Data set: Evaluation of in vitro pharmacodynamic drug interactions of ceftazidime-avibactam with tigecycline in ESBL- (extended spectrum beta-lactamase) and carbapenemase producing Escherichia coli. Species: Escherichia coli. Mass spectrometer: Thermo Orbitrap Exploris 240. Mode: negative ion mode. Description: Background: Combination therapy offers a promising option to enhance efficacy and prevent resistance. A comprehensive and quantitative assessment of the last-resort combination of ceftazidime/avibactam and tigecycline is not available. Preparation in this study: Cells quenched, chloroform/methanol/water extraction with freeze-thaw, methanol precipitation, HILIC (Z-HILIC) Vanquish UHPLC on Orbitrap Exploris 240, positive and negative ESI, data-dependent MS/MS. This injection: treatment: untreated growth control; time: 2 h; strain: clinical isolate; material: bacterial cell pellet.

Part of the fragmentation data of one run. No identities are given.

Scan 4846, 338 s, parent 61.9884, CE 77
[45.9935,8], [61.9885,100]

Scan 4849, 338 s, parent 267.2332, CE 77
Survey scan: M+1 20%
[175.4396,10], [267.2331,100]

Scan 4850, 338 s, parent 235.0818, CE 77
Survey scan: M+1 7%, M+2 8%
[59.0138,67], [102.9789,9], [137.1045,100]

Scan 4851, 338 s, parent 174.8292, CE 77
[89.3315,17], [98.0789,17], [136.6001,17], [174.8287,100]

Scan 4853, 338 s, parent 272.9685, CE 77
[52.0494,26], [136.9382,25], [137.1051,100], [236.9941,44]

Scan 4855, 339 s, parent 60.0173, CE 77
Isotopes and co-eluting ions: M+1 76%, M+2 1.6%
[60.0173,100]

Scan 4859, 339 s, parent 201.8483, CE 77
[59.0139,58], [60.0175,7], [61.9884,100], [165.9247,6], [198.8413,5]

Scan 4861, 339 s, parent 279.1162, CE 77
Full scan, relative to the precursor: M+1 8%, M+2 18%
[58.2011,8], [63.3430,9], [82.8443,9], [93.7843,8], [103.7525,9], [137.1047,100], [201.9016,8], [216.4602,9], [236.7191,8]

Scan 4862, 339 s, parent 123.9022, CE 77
[73.2800,6], [116.8505,7], [123.9023,100]

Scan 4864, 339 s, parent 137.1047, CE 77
[136.8637,1], [137.0766,1], [137.1048,100], [137.1265,1], [137.1493,1]

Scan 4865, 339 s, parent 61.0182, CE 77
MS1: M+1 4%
[61.0182,100]

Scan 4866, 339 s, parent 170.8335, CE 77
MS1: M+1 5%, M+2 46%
[45.4515,6], [73.4853,7], [76.6168,6], [145.7318,5], [170.8335,100]

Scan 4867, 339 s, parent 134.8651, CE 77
[48.6182,2], [134.8656,100]

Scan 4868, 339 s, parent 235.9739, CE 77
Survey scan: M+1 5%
[59.0139,100], [65.9494,7], [112.0181,9], [177.0916,12]

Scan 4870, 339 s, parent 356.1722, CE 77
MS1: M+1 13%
[61.9887,100], [68.9301,77], [139.1513,79], [155.9849,72]

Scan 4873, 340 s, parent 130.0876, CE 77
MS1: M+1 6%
[130.0876,100]

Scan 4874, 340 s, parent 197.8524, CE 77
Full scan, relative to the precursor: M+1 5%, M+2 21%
[45.9935,3], [61.9885,100], [197.8532,3]

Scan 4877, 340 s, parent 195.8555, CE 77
[45.9936,5], [61.9885,100], [171.4938,2], [195.8564,3]

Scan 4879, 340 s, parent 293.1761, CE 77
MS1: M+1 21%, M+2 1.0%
[220.1467,59], [221.1548,100], [236.1058,58], [278.7119,5]

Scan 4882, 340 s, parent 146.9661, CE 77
[45.9935,3], [61.9885,100]

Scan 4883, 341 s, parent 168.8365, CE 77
[41.8289,12], [72.3625,11], [95.0174,12], [144.3351,15], [151.8126,13], [168.8366,100]

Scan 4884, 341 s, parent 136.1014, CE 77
[41.0391,2], [43.0794,2], [43.1076,1], [136.1007,100]

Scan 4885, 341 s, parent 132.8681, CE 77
[40.5990,2], [41.9721,2], [55.4435,2], [72.6671,2], [78.7325,2], [80.6632,3], [116.3162,2], [124.0984,2], [132.8681,100]

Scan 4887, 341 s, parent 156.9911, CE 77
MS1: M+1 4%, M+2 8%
[49.1945,7], [52.5018,8], [59.0140,100], [62.5305,7], [123.8059,8], [125.2243,6], [132.8472,7]

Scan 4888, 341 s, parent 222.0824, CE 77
[61.9884,100], [121.8613,5], [123.9023,36]

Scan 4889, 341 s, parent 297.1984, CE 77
[55.0523,7], [94.0805,7], [137.1048,100], [236.9925,8]

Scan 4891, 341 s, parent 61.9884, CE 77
[45.9935,6], [61.9885,100]

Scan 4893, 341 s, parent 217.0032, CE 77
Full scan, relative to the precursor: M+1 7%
[59.0139,100], [174.9925,28], [193.9365,4], [217.0035,9]

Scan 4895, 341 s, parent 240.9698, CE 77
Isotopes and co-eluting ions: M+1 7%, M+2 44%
[59.0139,100], [69.0510,6], [120.3002,7]

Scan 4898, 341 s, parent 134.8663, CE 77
[52.8800,2], [54.8063,2], [66.4974,2], [97.5020,2], [134.8656,100]

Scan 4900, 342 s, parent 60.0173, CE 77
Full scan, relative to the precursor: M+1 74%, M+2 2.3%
[60.0173,100]

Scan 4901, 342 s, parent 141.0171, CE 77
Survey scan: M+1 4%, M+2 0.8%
[59.0139,100]

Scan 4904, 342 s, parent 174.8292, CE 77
[73.9358,15], [119.9347,15], [157.9967,16], [174.8289,100]

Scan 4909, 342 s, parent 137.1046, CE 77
[136.8627,1], [137.0689,1], [137.0765,1], [137.1047,100]

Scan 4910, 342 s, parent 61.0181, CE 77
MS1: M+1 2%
[52.0343,1], [61.0181,100]

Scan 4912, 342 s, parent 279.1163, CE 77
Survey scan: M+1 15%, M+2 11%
[59.0140,10], [63.9021,12], [104.1070,10], [119.0132,12], [137.1047,100], [273.8041,10], [279.1164,18]

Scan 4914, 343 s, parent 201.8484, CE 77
[59.0139,70], [60.0176,7], [61.9884,100], [162.8215,7], [169.9359,7]

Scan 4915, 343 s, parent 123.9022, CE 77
[44.4808,6], [54.5045,7], [123.9023,100]

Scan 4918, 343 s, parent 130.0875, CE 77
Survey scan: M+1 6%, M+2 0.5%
[130.0534,1], [130.0876,100], [130.1282,1]

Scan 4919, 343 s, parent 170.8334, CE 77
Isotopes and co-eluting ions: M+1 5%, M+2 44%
[42.9264,7], [53.8992,7], [170.8337,100]

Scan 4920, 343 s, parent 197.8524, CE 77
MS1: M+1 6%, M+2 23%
[45.9936,3], [61.9885,100], [197.8528,3]

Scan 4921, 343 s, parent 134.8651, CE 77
[42.9707,2], [99.9396,2], [134.8656,100]

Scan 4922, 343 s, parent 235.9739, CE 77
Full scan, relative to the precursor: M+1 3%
[53.1437,10], [59.0139,100], [75.8235,9], [109.2293,8], [111.4764,9], [154.7438,9], [213.6350,9]

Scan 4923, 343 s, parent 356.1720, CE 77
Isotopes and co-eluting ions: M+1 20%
[51.4489,91], [54.6814,85], [55.7606,90], [63.0550,93], [113.0954,99], [220.2794,100], [250.3364,97]

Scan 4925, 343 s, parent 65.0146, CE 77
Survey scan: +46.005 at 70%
[65.0146,100]

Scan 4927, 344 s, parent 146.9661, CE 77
[45.9935,4], [61.9885,100]

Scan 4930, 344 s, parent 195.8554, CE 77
[45.9936,4], [61.9885,100], [99.7276,2]

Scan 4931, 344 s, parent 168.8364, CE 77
[56.7860,7], [168.8366,100]

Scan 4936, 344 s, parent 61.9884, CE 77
[45.9936,6], [61.9885,100]

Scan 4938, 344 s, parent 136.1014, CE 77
[69.6923,3], [78.9646,3], [109.7901,3], [136.1007,100]

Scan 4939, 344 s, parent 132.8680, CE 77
[45.1279,2], [46.8125,2], [67.0110,2], [107.7094,2], [132.8681,100]

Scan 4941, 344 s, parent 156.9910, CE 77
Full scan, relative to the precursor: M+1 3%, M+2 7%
[42.0230,6], [59.0140,100], [112.9217,8]

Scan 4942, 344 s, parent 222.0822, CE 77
[61.9885,100], [114.8457,6], [123.9022,43]

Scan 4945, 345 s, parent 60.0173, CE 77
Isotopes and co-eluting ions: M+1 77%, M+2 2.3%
[60.0173,100]

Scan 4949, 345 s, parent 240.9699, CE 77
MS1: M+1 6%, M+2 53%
[59.0139,100], [117.9470,6], [128.1442,5]

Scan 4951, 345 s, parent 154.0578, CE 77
[43.8824,10], [47.9996,100], [48.7874,9], [63.1438,11], [78.5719,9]

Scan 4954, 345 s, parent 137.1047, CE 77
[136.8631,2], [137.0685,1], [137.0766,1], [137.1048,100], [137.1269,1], [137.1317,1], [137.1483,1]

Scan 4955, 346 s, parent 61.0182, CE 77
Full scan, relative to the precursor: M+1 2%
[61.0182,100]

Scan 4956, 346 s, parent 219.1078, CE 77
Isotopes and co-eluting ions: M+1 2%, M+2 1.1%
[59.0139,7], [100.5674,3], [137.1049,100]

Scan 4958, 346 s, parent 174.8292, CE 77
[57.0425,14], [69.1952,15], [124.9555,14], [174.8289,100]

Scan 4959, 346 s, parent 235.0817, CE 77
[59.0139,100], [119.8620,9], [137.1046,88], [173.0887,11]

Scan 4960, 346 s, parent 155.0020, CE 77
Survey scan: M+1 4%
[55.7865,97], [108.6669,100]

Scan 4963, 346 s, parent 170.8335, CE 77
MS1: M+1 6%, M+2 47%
[55.7190,5], [98.1070,5], [121.3398,6], [141.6032,5], [170.8334,100]

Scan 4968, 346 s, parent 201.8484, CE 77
[59.0140,100], [60.0172,13], [61.9884,82], [149.0054,9]

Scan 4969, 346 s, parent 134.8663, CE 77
[40.7840,2], [134.8656,100]

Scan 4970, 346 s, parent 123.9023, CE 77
[41.6649,7], [44.3724,6], [86.1222,7], [90.8160,6], [123.9022,100]

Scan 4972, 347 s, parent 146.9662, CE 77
[45.9935,3], [61.9885,100]

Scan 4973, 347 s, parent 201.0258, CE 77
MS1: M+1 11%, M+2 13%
[59.0139,100], [157.0365,6], [201.0259,5]

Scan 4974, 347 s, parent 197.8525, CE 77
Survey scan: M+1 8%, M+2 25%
[45.9935,4], [61.9885,100], [99.5190,4], [112.9208,4], [191.5918,4]

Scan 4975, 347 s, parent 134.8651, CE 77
[40.7928,2], [60.9820,2], [134.8656,100]

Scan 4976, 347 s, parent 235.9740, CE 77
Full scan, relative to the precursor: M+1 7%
[59.0139,100], [119.9948,8], [184.1554,8], [230.2856,9]

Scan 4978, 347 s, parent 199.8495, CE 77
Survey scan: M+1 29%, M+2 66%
[47.9207,6], [61.9885,100], [96.1074,6], [161.9133,7]

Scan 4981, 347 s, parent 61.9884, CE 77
[45.9935,7], [61.9885,100]

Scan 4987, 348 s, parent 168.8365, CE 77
[40.9493,25], [65.2328,25], [82.6178,26], [168.8367,100]

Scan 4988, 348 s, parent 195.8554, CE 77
[47.6140,10], [55.4469,11], [61.9884,100], [87.3653,9], [186.9988,10]

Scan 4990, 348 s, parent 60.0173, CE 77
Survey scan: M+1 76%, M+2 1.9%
[60.0173,100]

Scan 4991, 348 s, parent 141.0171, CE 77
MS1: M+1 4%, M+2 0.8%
[59.0140,100]

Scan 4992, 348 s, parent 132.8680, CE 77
[66.0426,2], [66.9394,2], [84.9709,2], [132.8682,100]

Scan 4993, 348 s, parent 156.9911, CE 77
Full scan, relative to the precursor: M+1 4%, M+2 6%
[44.5514,5], [59.0139,100], [95.3234,6]

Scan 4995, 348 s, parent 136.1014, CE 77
[61.9885,8], [63.0065,7], [64.3545,6], [72.3947,7], [118.3356,7], [124.5071,8], [136.1005,100]

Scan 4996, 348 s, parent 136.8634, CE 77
[88.0802,10], [136.8632,100]

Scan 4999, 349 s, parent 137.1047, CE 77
[88.0800,1], [137.1048,100]

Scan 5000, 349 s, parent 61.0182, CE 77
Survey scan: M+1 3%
[61.0182,100]

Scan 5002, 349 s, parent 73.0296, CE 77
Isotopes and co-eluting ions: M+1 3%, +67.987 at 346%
[41.9992,5], [73.0297,100]

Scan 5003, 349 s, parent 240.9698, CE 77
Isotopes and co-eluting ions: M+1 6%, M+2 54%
[59.0139,100], [95.7104,5], [102.8015,7]

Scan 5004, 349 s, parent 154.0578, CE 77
[47.9995,100], [56.0813,5], [85.9156,5], [154.0582,7]

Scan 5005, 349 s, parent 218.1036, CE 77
[59.0139,19], [71.0139,16], [88.0404,100], [146.0824,83], [218.1064,20]

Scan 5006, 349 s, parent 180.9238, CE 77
[46.2064,11], [54.7368,11], [80.5613,14], [83.0253,100], [83.1306,13], [180.9245,20]

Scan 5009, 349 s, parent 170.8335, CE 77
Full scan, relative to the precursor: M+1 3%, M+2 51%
[40.7087,60], [66.2362,57], [70.6570,56], [72.3968,55], [73.8152,69], [93.0192,63], [102.8262,53], [107.0640,54], [125.4110,61], [170.8340,100]

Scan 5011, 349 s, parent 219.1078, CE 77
[63.8182,8], [68.3545,7], [84.7476,7], [137.1046,100], [158.0128,7]

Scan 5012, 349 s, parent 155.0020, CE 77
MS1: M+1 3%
[40.9411,100], [49.0243,87], [84.9729,82]
